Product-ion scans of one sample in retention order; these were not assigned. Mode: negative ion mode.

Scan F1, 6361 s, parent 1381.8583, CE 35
1235.3699 57
1293.2542 100

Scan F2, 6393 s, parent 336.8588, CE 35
146.9056 14
190.9289 100
262.8793 12
292.7894 62

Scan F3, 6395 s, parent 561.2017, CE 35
424.6622 100
456.0634 57
508.4451 54
514.9451 76
516.5538 64
517.9548 43
520.9123 22
528.3108 21
533.5988 27
543.9988 32

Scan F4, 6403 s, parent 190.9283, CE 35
146.9341 100

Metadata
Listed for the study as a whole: Petroselinum crispum, blank sample
Mass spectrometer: LTQ-FT (Thermo Fisher Scientific)
Run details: organism: Petroselinum crispum; tissue: root; treatment: cultivation shelf grown; cultivar: Paramount
Dataset: LC-MS analysis of parsley
